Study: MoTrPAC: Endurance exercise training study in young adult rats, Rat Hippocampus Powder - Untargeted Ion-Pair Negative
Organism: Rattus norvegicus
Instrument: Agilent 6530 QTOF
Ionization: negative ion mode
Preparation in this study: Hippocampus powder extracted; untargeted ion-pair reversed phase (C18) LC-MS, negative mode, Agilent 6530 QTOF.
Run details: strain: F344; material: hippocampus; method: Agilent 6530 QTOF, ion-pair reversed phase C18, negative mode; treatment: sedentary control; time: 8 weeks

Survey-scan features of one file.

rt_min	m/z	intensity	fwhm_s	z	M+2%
1.32	1170.539	1.6e3	3	-	-
1.32	664.214	1.4e3	6	-	-
1.34	1079.451	3.1e3	4	1	-
1.34	276.131	2.3e3	5	-	-
1.34	628.177	1.9e3	8	-	-
1.34	1057.419	1.5e3	5	-	-
1.34	539.199	1.4e3	5	-	-
1.34	487.176	1.2e3	8	-	-
1.35	1045.010	4.0e3	5	-	-
1.35	796.285	3.8e3	3	1	-
1.35	464.248	3.0e3	4	-	-
1.35	634.232	2.7e3	5	-	-
1.35	726.386	2.3e3	4	-	-
1.35	277.059	2.1e3	5	-	-
1.35	545.251	1.1e3	4	-	-
1.35	665.215	1.0e3	7	-	-
1.37	283.114	3.0e3	7	-	-
1.40	454.146	4.7e3	3	-	-
1.40	857.304	4.5e3	3	-	-
1.40	768.283	4.2e3	3	-	-
1.40	716.286	3.7e3	4	-	-
1.40	265.027	3.7e3	5	-	-
1.40	543.172	3.4e3	3	-	-
1.40	448.093	3.2e3	4	-	-
1.40	720.182	2.7e3	4	-	-
1.40	1040.370	2.7e3	4	-	-
1.40	369.101	1.5e3	4	-	-
1.42	867.255	4.5e3	4	-	-
1.42	694.140	4.3e3	4	-	-
1.42	909.301	4.0e3	4	-	-
1.42	1050.321	3.0e3	3	-	-
1.42	553.122	3.0e3	5	-	-
1.42	684.190	3.0e3	4	-	-
1.42	889.237	2.9e3	4	1	-
1.42	1008.274	2.8e3	4	-	-
1.42	242.080	1.9e3	14	-	-
1.42	1191.335	1.8e3	5	-	-
1.42	879.286	1.6e3	6	-	-
1.42	931.283	1.5e3	4	-	-
1.42	905.208	1.4e3	4	-	-
1.42	863.162	1.2e3	4	-	-
1.42	706.169	1.1e3	4	-	-
1.44	1018.222	4.4e3	5	1	-
1.44	835.158	4.0e3	5	-	-
1.44	1060.272	4.0e3	5	1	-
1.44	758.167	3.3e3	5	-	-
1.44	1040.205	3.0e3	6	1	-
1.44	506.144	2.8e3	10	-	-
1.44	617.147	2.6e3	6	-	-
1.44	941.233	2.0e3	7	-	-
1.44	961.299	1.7e3	6	-	-
1.44	1030.256	1.7e3	4	-	-
1.44	1102.317	1.5e3	5	-	-
1.44	716.119	1.4e3	6	-	-
1.44	988.209	1.2e3	4	-	-
1.44	1046.227	1.2e3	4	-	-
1.44	1155.150	1.1e3	11	-	-
1.44	800.213	1.1e3	6	-	-
1.44	566.164	1.1e3	4	-	-
1.44	732.088	1.1e3	5	-	-
1.45	899.186	3.9e3	5	1	-
1.45	998.157	2.6e3	4	-	-
1.45	1159.245	2.5e3	5	-	-
1.45	774.139	2.4e3	5	-	-
1.45	915.157	2.2e3	7	-	-
1.45	857.139	2.0e3	5	-	-
1.45	1197.192	1.9e3	5	-	-
1.45	1181.224	1.9e3	6	1	-
1.45	1082.253	1.9e3	6	-	-
1.45	976.175	1.8e3	4	-	-
1.45	1056.176	1.6e3	6	-	-
1.45	1139.176	1.6e3	5	1	-
1.45	982.992	1.4e3	19	-	-
1.45	937.136	1.4e3	8	-	-
1.45	873.112	1.4e3	5	-	-
1.45	1062.185	1.3e3	8	-	-
1.45	607.120	1.3e3	12	-	-
1.45	1078.153	1.2e3	5	-	-
1.45	1014.132	1.1e3	6	-	-
1.45	921.167	1.1e3	4	-	-
1.47	982.019	1.6e3	25	-	-
1.47	425.145	1.2e3	9	-	-
1.47	985.127	1.1e3	8	-	-
1.47	173.011	1.1e3	8	-	-
1.49	971.248	2.5e3	9	1	-
1.49	810.165	2.5e3	11	-	-
1.49	806.070	2.2e3	16	-	-
1.49	830.229	2.0e3	9	-	-
1.49	562.070	1.2e3	10	-	-
1.50	627.098	4.4e3	15	1	-
1.50	784.089	4.2e3	13	1	-
1.50	643.070	2.8e3	15	1	-
1.50	931.118	2.5e3	14	-	-
1.50	1112.265	2.3e3	9	-	-
1.50	174.041	2.2e3	13	-	-
1.50	1170.188	1.9e3	10	-	-
1.50	1130.151	1.6e3	11	-	-
1.50	943.073	1.6e3	12	-	-
1.50	973.162	1.6e3	10	-	-
1.50	802.057	1.5e3	12	-	-
1.50	669.145	1.5e3	8	-	-
1.50	1134.246	1.4e3	8	1	-
1.50	665.053	1.4e3	14	-	-
1.50	989.136	1.3e3	8	-	-
1.50	689.210	1.1e3	12	-	-
1.50	1061.017	1.1e3	23	-	-
1.50	1025.077	1.0e3	9	-	-
1.52	951.183	4.1e3	11	1	-
1.52	314.029	2.9e3	13	-	-
1.52	947.089	2.5e3	14	-	-
1.52	832.144	1.3e3	7	-	-
1.52	911.055	1.2e3	17	-	-
1.52	1104.077	1.1e3	15	-	-
1.52	1150.219	1.1e3	10	-	-
1.52	1128.142	1.1e3	14	-	-
1.54	925.107	3.7e3	13	1	-
1.54	1092.201	3.2e3	11	1	-
1.54	314.027	2.9e3	16	-	-
1.54	1108.172	2.1e3	11	1	-
1.54	967.153	2.0e3	12	-	-
1.54	318.987	2.0e3	15	-	-
1.54	1114.184	1.4e3	12	-	-
1.54	1009.109	1.1e3	12	1	-
1.54	1089.113	1.1e3	11	-	-
1.55	1169.191	4.5e3	11	-	-
1.55	1191.173	4.2e3	13	1	-
1.55	746.135	4.0e3	13	-	-
1.55	460.004	3.3e3	18	1	-
1.55	1066.124	3.0e3	14	1	33
1.55	486.080	1.8e3	16	1	-
1.55	826.134	1.6e3	10	-	-
1.55	923.009	1.3e3	13	-	-
1.55	1193.093	1.1e3	12	-	-
1.57	883.059	3.0e3	13	1	-
1.57	1127.143	2.6e3	10	-	-
1.57	606.119	2.4e3	14	-	-
1.57	563.070	2.0e3	15	-	-
1.57	1029.177	1.8e3	12	1	-
1.57	963.060	1.3e3	14	-	-
1.57	1084.090	1.2e3	14	-	-
1.57	1042.046	1.1e3	10	-	-
1.57	965.057	1.0e3	14	-	-
1.57	1171.185	1.0e3	6	-	-
1.57	985.039	1.0e3	17	-	-
1.59	1008.107	4.1e3	12	-	-
1.59	867.089	3.8e3	15	-	-
1.59	1149.127	3.8e3	11	1	25
1.59	986.125	3.8e3	11	1	19
1.59	742.041	2.9e3	14	-	-
1.59	1187.079	2.7e3	11	1	-
1.59	1024.077	2.2e3	13	-	-
1.59	243.063	1.2e3	11	-	-
1.59	760.009	1.1e3	11	-	-
1.59	921.014	1.1e3	12	-	-
1.60	726.070	3.9e3	15	-	-
1.60	607.033	2.8e3	14	-	-
1.60	1165.097	2.6e3	11	1	-
1.60	1072.136	2.4e3	14	1	-
1.60	1030.089	2.3e3	13	-	-
1.60	623.005	1.8e3	17	-	-
1.60	1106.075	1.5e3	16	1	-
1.60	1064.028	1.3e3	11	-	-
1.60	901.027	1.1e3	14	-	-
1.60	1062.029	1.1e3	16	-	-
1.60	781.990	1.1e3	15	-	-
1.60	987.038	1.0e3	14	-	-
1.60	779.992	1.0e3	15	-	-
1.60	1144.027	1.0e3	15	-	-
1.62	601.022	2.9e3	16	-	-
1.62	1046.060	2.6e3	13	1	-
1.62	790.098	2.4e3	16	-	-
1.62	1105.991	1.3e3	13	-	-
1.62	1128.058	1.2e3	16	-	-
1.62	477.974	1.1e3	12	-	-
1.62	640.973	1.1e3	7	-	-
1.64	239.937	2.4e3	17	-	-
1.64	1171.109	2.3e3	12	1	-
1.64	905.042	2.2e3	17	-	-
1.64	748.052	2.1e3	16	-	-
1.64	927.025	1.9e3	12	-	-
1.64	1110.090	1.7e3	17	-	-
1.64	786.003	1.7e3	12	-	-
1.64	1094.123	1.3e3	16	-	-
1.64	1126.060	1.0e3	17	-	-
1.65	764.023	2.6e3	16	-	-
1.65	1088.106	2.3e3	14	-	-
1.65	1068.041	2.0e3	12	-	-
1.65	889.071	1.9e3	15	-	-
1.65	649.079	1.2e3	7	-	-
1.65	969.071	1.2e3	15	-	-
1.65	1052.076	1.1e3	17	-	-
1.65	803.973	1.0e3	19	-	-
1.67	644.986	1.3e3	9	-	-
1.67	770.033	1.3e3	11	-	-
1.67	807.984	1.2e3	10	-	-
1.67	1090.023	1.2e3	9	-	-
1.69	383.097	2.0e3	12	-	-
1.69	466.014	1.7e3	18	-	-
1.69	481.989	1.5e3	16	-	-
1.69	942.994	1.3e3	12	-	-
1.69	629.017	1.2e3	9	-	-
1.69	949.004	1.0e3	12	-	-
1.74	391.130	1.5e3	4	-	-
1.75	124.008	3.1e3	16	-	-
1.75	243.062	2.0e3	8	-	-
1.77	319.077	1.9e3	8	-	-
1.77	1038.931	1.1e3	18	-	-
1.79	117.929	1.8e3	12	-	-
1.79	477.064	1.3e3	10	-	-
1.79	61.989	1.2e3	12	-	-
1.79	488.014	1.2e3	10	-	-
1.80	148.044	3.1e3	8	-	-
1.80	395.064	1.8e3	6	-	-
1.80	375.134	1.8e3	6	-	-
1.80	222.082	1.7e3	15	-	-
1.80	491.017	1.1e3	8	-	-
1.80	490.012	1.1e3	7	-	-
1.80	194.906	1.0e3	16	-	-
1.80	664.980	1.0e3	6	-	-
1.82	111.021	2.2e3	11	-	-
1.82	388.036	2.0e3	9	-	-
1.82	559.067	1.4e3	5	-	-
1.82	570.013	1.1e3	11	-	-
1.82	234.976	1.1e3	16	-	-
1.84	230.047	2.7e3	8	-	-
1.84	563.997	1.1e3	6	-	-
1.85	233.022	1.1e3	8	-	-
1.87	141.017	2.2e3	15	-	-
1.87	216.854	1.7e3	15	-	-
1.87	470.040	1.5e3	10	-	-
1.87	478.988	1.2e3	11	-	-
1.87	483.990	1.1e3	10	-	-
1.87	640.969	9.9e2	15	-	-
1.89	556.971	2.4e3	23	1	-
1.89	374.992	1.3e3	17	-	-
1.89	565.996	1.3e3	9	-	-
1.90	143.992	1.3e3	14	-	-
1.90	59.015	1.1e3	40	-	-
1.90	645.996	9.9e2	12	-	-
1.92	621.003	1.6e3	17	-	-
1.92	638.974	1.4e3	15	-	-
1.92	656.948	1.1e3	10	-	-
1.94	463.013	1.8e3	18	-	-
1.94	456.996	1.4e3	20	-	-
1.94	299.006	1.4e3	16	-	-
1.94	614.921	1.1e3	9	-	-
1.94	732.937	1.0e3	14	-	-
1.95	580.982	1.3e3	8	-	-
1.95	560.993	1.2e3	7	-	-
1.97	1038.926	1.2e3	9	-	-
1.99	220.009	1.2e3	10	-	-
1.99	720.977	1.2e3	13	-	-
2.00	293.052	2.6e3	8	-	-
2.00	490.969	1.5e3	6	-	-
2.00	375.020	1.2e3	10	-	-
2.00	146.966	1.0e3	18	-	-
2.02	397.007	3.9e3	10	-	-
2.02	234.957	3.0e3	10	-	-
2.02	451.040	2.1e3	8	-	-
2.02	479.010	2.0e3	10	-	-
2.02	480.985	2.0e3	27	-	-
2.02	414.978	1.9e3	11	-	-
2.02	609.056	1.5e3	6	-	-
2.02	494.997	1.1e3	10	-	-
2.02	416.976	1.1e3	9	-	-
2.04	473.018	1.8e3	8	-	-
2.04	479.002	1.7e3	8	-	-
2.04	234.973	1.5e3	15	-	-
2.04	474.968	1.4e3	31	-	-
2.04	580.986	1.3e3	7	-	-
2.04	674.941	1.3e3	13	-	-
2.04	321.019	1.2e3	11	-	-
2.04	250.972	1.1e3	10	-	-
2.04	736.959	1.0e3	7	-	-
2.05	496.981	1.8e3	6	-	-
2.05	539.001	1.7e3	19	-	-
2.05	492.961	1.2e3	11	-	-
2.05	398.980	1.1e3	8	-	-
2.05	562.987	1.0e3	22	-	-
2.05	654.959	1.0e3	15	-	-
2.07	381.009	1.4e3	26	-	-
2.07	498.979	1.3e3	18	-	-
2.07	558.969	1.3e3	17	-	-
2.09	545.017	1.7e3	13	-	-
2.09	638.970	1.7e3	10	-	-
2.12	1079.945	4.5e3	3	-	-
2.12	1155.979	2.8e3	8	-	-
2.12	1072.031	2.0e3	6	-	-
2.12	442.041	1.5e3	5	-	-
2.12	1122.963	1.3e3	6	-	-
2.14	1035.939	1.2e3	9	-	-
2.14	338.087	1.1e3	7	-	-
2.15	573.135	1.8e3	11	-	-
2.15	383.124	1.6e3	8	-	-
2.17	180.067	4.6e3	8	-	-
2.17	580.165	1.6e3	7	-	-
2.17	152.030	1.5e3	13	-	-
2.17	513.116	1.5e3	8	-	-
2.17	338.055	1.3e3	8	-	-
2.17	59.015	1.1e3	9	-	-
2.19	459.119	2.0e3	9	-	-
2.19	250.952	1.8e3	8	-	-
2.19	480.202	1.7e3	7	-	-
2.19	509.106	1.0e3	10	-	-
2.19	689.277	1.0e3	5	-	-
2.19	570.136	9.9e2	5	-	-
2.20	486.222	2.6e3	5	-	-
2.20	409.130	2.2e3	8	-	-
2.20	568.223	1.9e3	6	-	-
2.20	611.178	1.8e3	25	-	-
2.20	354.081	1.4e3	7	-	-
2.20	536.206	1.4e3	7	-	-
2.20	612.187	1.3e3	8	-	-
2.20	420.059	1.3e3	13	-	-
2.20	644.210	1.3e3	7	-	-
2.20	618.218	1.2e3	5	-	-
2.20	304.103	1.1e3	6	-	-
2.20	852.182	1.0e3	6	-	-
2.22	333.143	2.8e3	7	-	-
2.22	415.148	2.1e3	9	-	-
2.22	562.206	1.8e3	7	-	-
2.22	464.039	1.5e3	9	-	-
2.22	492.241	1.4e3	4	-	-
2.22	547.151	1.3e3	20	-	-
2.22	325.043	1.3e3	8	-	-
2.22	591.109	1.0e3	5	-	-
2.24	530.188	1.6e3	9	-	-
2.24	388.051	1.1e3	6	-	-
2.24	705.138	1.1e3	7	-	-
2.24	634.065	1.0e3	7	-	-
2.25	236.004	1.8e3	11	-	-
2.25	497.150	1.4e3	8	-	-
2.27	130.945	3.2e3	36	-	-
2.27	554.054	1.1e3	11	-	-
2.27	567.118	1.0e3	9	-	-
2.29	546.041	1.8e3	28	-	-
2.29	552.059	1.8e3	28	-	-
2.30	452.083	2.7e3	24	-	-
2.30	212.091	2.4e3	18	-	-
2.30	534.083	2.1e3	13	-	-
2.30	710.042	1.6e3	4	-	-
2.30	542.128	1.0e3	9	-	-
2.32	424.136	3.5e3	8	-	-
2.32	470.056	1.9e3	28	-	-
2.32	610.069	1.5e3	9	-	-
2.32	807.177	1.4e3	13	-	-
2.32	376.098	1.2e3	26	-	-
2.32	688.181	1.1e3	8	-	-
2.32	781.116	1.1e3	21	-	-
2.32	758.238	1.0e3	6	-	-
2.32	630.038	1.0e3	7	-	-
2.34	130.088	3.6e3	9	-	-
2.34	370.080	2.1e3	23	-	-
2.34	699.113	1.9e3	16	-	-
2.34	99.926	1.7e3	33	-	-
2.34	617.113	1.6e3	17	-	-
2.34	111.020	1.5e3	13	-	-
2.34	626.204	1.3e3	9	-	-
2.34	670.216	1.2e3	11	-	-
2.34	659.143	1.2e3	8	-	-
2.34	632.224	1.0e3	8	-	-
2.35	441.153	3.7e3	12	-	-
2.35	523.156	3.5e3	14	-	-
2.35	289.184	3.3e3	8	-	-
2.35	447.173	2.9e3	12	-	-
2.35	530.199	2.7e3	8	-	-
2.35	541.130	2.5e3	9	-	-
2.35	600.251	2.4e3	10	-	-
2.35	665.303	2.3e3	8	-	-
2.35	665.158	2.1e3	11	-	-
2.35	572.103	2.0e3	11	-	-
2.35	524.265	1.7e3	10	-	-
2.35	543.124	1.3e3	20	-	-
2.35	753.329	1.3e3	4	-	-
2.35	854.179	1.2e3	5	-	-
2.35	599.141	1.1e3	23	-	-
2.35	625.133	1.1e3	17	-	-
2.37	365.169	4.0e3	7	-	-
2.37	518.246	3.9e3	9	-	-
2.37	589.319	3.6e3	8	-	-
2.37	696.274	3.5e3	7	-	-
2.37	702.293	3.5e3	8	1	-
2.37	567.191	3.4e3	8	-	-
2.37	402.159	3.4e3	11	-	-
2.37	583.300	2.6e3	7	-	-
2.37	555.236	2.5e3	9	-	-
2.37	671.324	2.4e3	8	-	-
2.37	612.202	2.2e3	12	-	-
2.37	720.266	2.1e3	7	-	-
2.37	448.195	2.0e3	8	-	-
2.37	489.137	1.9e3	9	-	-
2.37	676.232	1.8e3	10	-	-
2.37	595.338	1.8e3	7	-	-
2.37	607.292	1.7e3	5	-	-
2.37	536.218	1.7e3	7	-	-
2.37	708.311	1.7e3	6	-	-
2.37	288.077	1.7e3	20	-	-
2.37	683.275	1.6e3	7	-	-
2.37	742.395	1.5e3	4	-	-
2.37	570.140	1.4e3	11	-	-
